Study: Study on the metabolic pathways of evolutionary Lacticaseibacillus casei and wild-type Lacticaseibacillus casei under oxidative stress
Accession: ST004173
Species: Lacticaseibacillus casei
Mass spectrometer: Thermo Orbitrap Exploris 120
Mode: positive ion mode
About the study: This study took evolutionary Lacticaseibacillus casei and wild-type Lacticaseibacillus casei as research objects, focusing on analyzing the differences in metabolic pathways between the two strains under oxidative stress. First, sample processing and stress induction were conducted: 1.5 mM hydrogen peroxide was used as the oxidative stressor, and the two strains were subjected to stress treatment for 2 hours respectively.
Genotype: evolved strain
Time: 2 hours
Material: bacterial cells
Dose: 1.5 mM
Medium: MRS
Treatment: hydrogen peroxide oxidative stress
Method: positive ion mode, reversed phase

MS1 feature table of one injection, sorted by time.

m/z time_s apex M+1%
144.1019 42 6.1e6 -
111.0553 42 6.0e6 -
333.1406 42 6.0e6 -
464.7283 42 5.4e6 50
272.1718 42 4.8e6 -
156.0768 42 4.7e6 -
146.0812 42 4.4e6 -
187.6235 42 4.4e6 -
178.1074 42 4.2e6 -
334.1247 42 3.8e6 -
143.0815 42 3.6e6 -
167.0928 42 3.1e6 -
460.7013 42 2.7e6 67
364.1352 42 2.7e6 -
166.1080 42 2.6e6 -
304.1607 42 2.6e6 -
125.0710 42 2.5e6 -
438.1724 42 2.2e6 -
160.0968 42 2.1e6 -
126.0550 42 2.0e6 -
199.6235 42 1.9e6 -
274.1873 42 1.5e7 -
373.1717 42 1.1e7 26
262.1035 42 1.1e7 -
129.1023 42 8.3e6 -
205.1183 42 7.4e6 -
462.1831 42 6.7e6 -
84.0808 42 6.5e6 -
174.1181 42 6.4e6 -
216.6263 42 6.4e6 -
391.1462 42 5.5e6 -
202.6231 42 4.8e6 -
86.0965 42 4.6e6 -
260.1240 42 4.6e6 -
404.1777 42 3.9e6 -
352.6643 42 3.9e6 -
274.1396 42 3.8e6 -
331.2089 42 3.2e6 -
395.1675 42 3.1e6 -
114.5946 42 3.1e6 -
194.6313 42 2.9e6 -
271.6502 42 2.5e6 -
293.6513 42 2.5e6 -
231.6227 42 2.5e6 -
181.1081 42 2.3e6 -
252.1449 42 2.1e6 -
312.1667 42 2.1e6 -
202.6289 42 2.1e6 -
341.6852 42 1.5e7 27
146.0924 42 1.4e7 -
233.1132 42 1.1e7 -
217.1293 42 1.1e7 -
249.1451 42 1.1e7 -
288.2030 42 1.1e7 13
144.6052 42 1.1e7 -
195.1234 42 8.2e6 -
219.1339 42 8.0e6 -
446.1883 42 7.6e6 -
159.1128 42 7.2e6 -
203.1026 42 7.1e6 -
328.1736 42 7.0e6 -
306.1666 42 6.6e6 23
420.1724 42 6.6e6 20
333.2133 42 6.5e6 -
522.1864 42 6.3e6 -
257.1425 42 6.2e6 -
358.1717 42 6.1e6 -
361.1717 42 5.9e6 -
347.2290 42 5.8e6 -
372.1879 42 5.7e6 -
167.1103 42 5.7e6 -
102.0914 42 5.6e6 -
501.2300 42 5.4e6 -
544.2726 42 5.2e6 -
445.2043 42 5.1e6 -
313.1746 42 5.1e6 28
343.1727 42 4.8e6 -
188.1156 42 4.8e6 -
303.2027 42 4.7e6 -
290.1347 42 4.6e6 -
247.1401 42 4.4e6 -
397.2198 42 4.4e6 -
347.1560 42 4.3e6 -
289.1512 42 4.2e6 -
570.2998 42 3.9e6 -
491.7567 42 3.6e6 -
305.1346 42 3.4e6 -
166.1206 42 3.4e6 -
560.2310 42 3.3e6 -
402.1985 42 3.2e6 -
320.1456 42 3.2e6 -
331.2340 42 3.1e6 -
432.1727 42 3.0e6 -
194.6187 42 2.9e6 -
338.1832 42 2.9e6 -
410.1826 42 2.9e6 -
374.2399 42 2.8e6 -
223.6340 42 2.8e6 -
188.1211 42 2.6e6 -
415.1925 42 2.6e6 -
186.0873 42 2.6e6 -
334.6776 42 2.5e6 -
159.0765 42 2.5e6 -
359.1718 42 2.5e6 -
209.1265 42 2.4e6 -
181.1259 42 2.4e6 -
403.2302 42 2.4e6 -
602.2411 42 2.3e6 -
375.2359 42 2.2e6 -
682.3634 42 2.2e6 -
186.1237 42 2.2e6 -
400.1945 42 2.2e6 -
388.2554 42 2.1e6 -
335.1451 42 2.1e6 -
473.7148 42 2.1e6 -
380.1665 42 2.1e6 -
231.6315 42 2.0e6 -
292.1636 42 2.0e6 -
333.1772 42 1.9e6 -
516.2423 42 1.9e6 -
243.1579 42 1.3e7 -
214.6344 42 1.2e7 -
574.2468 42 1.2e7 29
152.0567 42 1.2e7 -
388.1827 42 1.1e7 14
189.1234 42 1.1e7 -
427.7093 42 1.0e7 48
201.0870 42 9.8e6 -
162.0761 42 8.4e6 -
236.1498 42 7.5e6 -
317.2184 42 7.3e6 -
262.1395 42 7.2e6 -
331.1612 42 7.1e6 55
230.1863 42 6.8e6 -
406.2067 42 6.0e6 -
356.6907 42 5.2e6 55
558.2523 42 4.8e6 64
263.6527 42 4.8e6 -
303.1665 42 4.8e6 -
486.2307 42 4.7e6 -
641.3367 42 4.6e6 36
310.1766 42 4.4e6 -
434.7172 42 4.3e6 -
315.6552 42 4.3e6 -
385.1953 42 4.3e6 -
471.2926 42 4.2e6 -
428.2617 42 4.2e6 -
451.7114 42 4.2e6 -
517.2250 42 3.9e6 -
294.1185 42 3.9e6 -
224.1280 42 3.9e6 -
112.0869 42 3.8e6 -
174.1125 42 3.8e6 -
264.6607 42 3.8e6 -
345.2246 42 3.8e6 -
251.1138 42 3.8e6 -
299.1716 42 3.7e6 -
472.2016 42 3.4e6 -
767.4050 42 3.3e6 48
554.3045 42 3.2e6 -
552.7504 42 3.1e6 59
542.2570 42 3.1e6 -
376.1827 42 3.0e6 -
519.2044 42 2.9e6 -
383.6958 42 2.7e6 -
375.1879 42 2.6e6 -
180.1363 42 2.6e6 -
521.2205 42 2.5e6 -
326.1823 42 2.5e6 -
429.2085 42 2.5e6 -
526.2621 42 2.4e6 -
495.2165 42 2.4e6 -
302.1346 42 2.3e6 -
356.1932 42 2.2e6 -
480.2262 42 2.1e6 -
412.7168 42 2.1e6 -
398.2043 42 2.1e6 -
238.6389 42 2.1e6 -
457.2229 42 2.0e6 -
359.1561 42 1.9e6 -
247.1289 43 1.3e7 11
170.0812 43 1.1e7 -
148.0968 43 1.0e7 -
430.1932 43 9.4e6 21
246.1450 43 7.5e6 -
414.1975 43 7.1e6 -
275.1714 43 5.1e6 -
364.0653 43 4.7e6 -
137.0458 43 4.5e6 -
485.3083 43 3.3e6 -
345.1771 43 3.3e6 -
334.1611 43 3.2e6 -
329.1820 43 3.0e6 -
490.2143 43 3.0e6 -
389.2389 43 3.0e6 -
178.6000 43 2.8e6 -
607.7736 43 2.8e6 72
375.2229 43 2.6e6 -
342.1765 43 2.4e6 -
302.1214 43 2.4e6 -
402.2463 43 2.3e6 -
689.2723 43 2.3e6 -
233.1035 43 2.3e6 -
416.2139 43 2.1e6 -
250.1530 43 2.0e6 -
361.2448 43 2.0e6 -
227.1026 43 1.9e6 -
470.2360 43 4.6e6 49
171.0764 43 2.6e6 -
322.1434 43 1.9e6 -
237.1343 43 3.1e6 -
392.2038 43 2.2e6 -
304.1505 43 3.2e6 -
568.2725 43 1.9e6 -
213.1234 44 7.8e6 -
158.0924 44 7.8e6 -
104.1070 45 9.4e6 -
315.1663 45 7.8e6 16
114.0662 45 3.2e6 -
422.2498 45 2.9e6 -
81.5206 45 2.2e6 -
332.9672 45 2.1e6 -
149.0638 45 2.0e6 -
266.1234 45 1.2e7 14
365.1054 45 3.0e6 -
166.0532 45 7.5e6 -
134.0448 45 6.7e6 -
342.1395 45 6.2e6 -
252.1078 45 3.6e6 -
194.1175 45 2.1e6 -
328.1061 45 2.0e6 -
120.0655 46 1.1e7 7
344.1340 46 7.5e6 16
260.1604 46 7.1e6 11
426.0088 46 2.5e6 -
310.1133 46 4.2e6 11
230.9901 47 1.4e7 7
427.0167 47 3.0e6 16
437.9728 47 3.5e6 -
226.1550 47 1.1e7 13
438.9801 47 1.9e6 16
124.0393 47 8.6e6 7
242.9825 48 5.0e6 -
287.9802 49 5.2e6 -
325.0433 49 3.2e6 -
321.1724 49 2.6e6 31
233.9821 52 2.4e6 -
111.0202 52 2.7e6 -
110.0200 53 4.6e6 -
99.5122 53 2.0e6 -
113.9637 53 1.9e6 -
172.9770 54 2.8e6 -
317.1456 54 2.0e6 21
208.6161 54 2.6e6 20
98.5120 54 6.5e6 -
141.9586 55 4.7e6 -
158.9613 55 3.4e6 -
324.0591 55 1.1e7 10
182.9851 55 4.8e6 -
112.0506 55 3.2e6 -
90.5070 55 2.7e6 -
186.9562 55 2.3e6 -
135.0840 55 2.0e6 -
136.0618 55 1.2e7 7
152.0567 56 8.4e6 -
244.0928 56 4.2e6 -
264.1078 56 3.2e6 14
375.1511 56 2.0e6 -
305.1344 56 3.6e6 -
274.1873 56 2.7e6 -
130.0863 56 1.4e7 7
203.1026 56 3.7e6 -
217.1290 56 3.0e6 -
248.1241 56 2.4e6 -
307.0327 57 1.2e7 -
189.1233 57 1.0e7 9
171.0764 57 9.1e6 -
130.0975 57 5.7e6 -
200.6187 57 5.6e6 -
310.1132 57 5.3e6 -
167.1102 57 4.3e6 -
146.0924 57 4.1e6 -
144.0655 57 4.0e6 -
347.1560 57 3.9e6 -
289.1512 57 3.7e6 -
157.0132 57 3.6e6 -
363.1509 57 3.6e6 -
247.1404 57 3.5e6 -
242.1499 57 3.5e6 -
436.7148 57 3.4e6 43
688.1013 57 3.4e6 -
162.0761 57 3.4e6 -
416.1960 57 3.2e6 74
169.0607 57 3.2e6 -
373.1714 57 3.1e6 -
260.1240 57 2.6e6 -
515.1384 57 2.6e6 -
343.1727 57 2.6e6 -
333.1408 57 2.5e6 -
189.0870 57 2.4e6 -
250.1283 57 2.4e6 -
238.6177 57 2.3e6 -
228.0979 57 2.2e6 -
111.0077 57 2.0e6 -
246.1448 57 1.4e7 8
210.0608 57 1.4e7 7
286.1507 57 1.4e7 14
330.0598 57 1.4e7 12
262.1395 57 1.3e7 11
244.1290 57 1.2e7 -
258.1085 57 1.2e7 11
175.0237 57 1.1e7 -
245.0768 57 1.1e7 12
231.0975 57 1.0e7 9
388.1827 57 1.0e7 21
147.0288 57 9.6e6 -
343.1611 57 9.4e6 14
193.0342 57 8.9e6 -
274.0922 57 8.8e6 13
303.1663 57 8.6e6 15
116.0706 57 7.7e6 -
420.1723 57 7.6e6 19
217.0819 57 7.5e6 -
233.1132 57 7.2e6 13
228.1454 57 6.9e6 -
159.1128 57 6.9e6 14
574.2468 57 6.7e6 29
331.1612 57 6.7e6 -
310.1762 57 6.4e6 22
176.0917 57 6.4e6 -
272.6396 57 6.2e6 28
430.1932 57 6.2e6 18
332.0756 57 5.8e6 -
245.1131 57 5.8e6 -
446.1883 57 5.8e6 21
213.0158 57 5.7e6 -
249.1450 57 5.5e6 18
445.2042 57 5.3e6 19
560.2312 57 5.2e6 22
522.1864 57 5.0e6 28
208.0638 57 5.0e6 -
307.0832 57 5.0e6 27
556.0924 57 4.8e6 -
230.1862 57 4.8e6 -
317.2185 57 4.8e6 -
291.4788 57 4.8e6 35
321.0930 57 4.8e6 -
334.1609 57 4.6e6 -
227.0662 57 4.6e6 -
277.0853 57 4.6e6 -
144.6052 57 4.3e6 -
189.0983 57 4.2e6 -
354.0965 57 4.0e6 -
462.1830 57 4.0e6 -
521.2210 57 4.0e6 22
356.6907 57 3.9e6 41
216.6262 57 3.9e6 -
174.1181 57 3.9e6 -
255.4609 57 3.8e6 35
319.1609 57 3.7e6 -
410.1831 57 3.6e6 -
174.1125 57 3.6e6 -
333.2133 57 3.6e6 -
404.1774 57 3.6e6 -
139.0026 57 3.5e6 -
195.1234 57 3.5e6 -
347.2289 57 3.4e6 -
376.1827 57 3.4e6 -
519.2047 57 3.4e6 -
358.1717 57 3.4e6 -
188.1156 57 3.3e6 -
257.1423 57 3.1e6 -
538.2179 57 3.1e6 42
164.0917 57 3.0e6 -
268.1029 57 2.9e6 -
176.0553 57 2.8e6 -
274.1396 57 2.8e6 -
166.1206 57 2.6e6 -
251.1138 57 2.6e6 -
397.2202 57 2.5e6 -
178.6000 57 2.5e6 -
166.0723 57 2.4e6 -
432.1723 57 2.4e6 -
303.2026 57 2.4e6 -
145.1085 57 2.3e6 -
517.2253 57 2.3e6 -
163.5948 57 2.2e6 -
302.1350 57 2.2e6 -
391.1463 57 2.2e6 -
183.0765 57 2.2e6 -
352.6644 57 2.2e6 -
292.1504 57 2.1e6 -
277.6559 57 2.1e6 -
379.0988 57 2.1e6 -
381.1509 57 2.0e6 -
269.1134 57 2.0e6 -
409.1843 57 2.0e6 -
213.0870 57 2.0e6 -
353.1547 57 2.0e6 -
435.1724 57 2.0e6 -
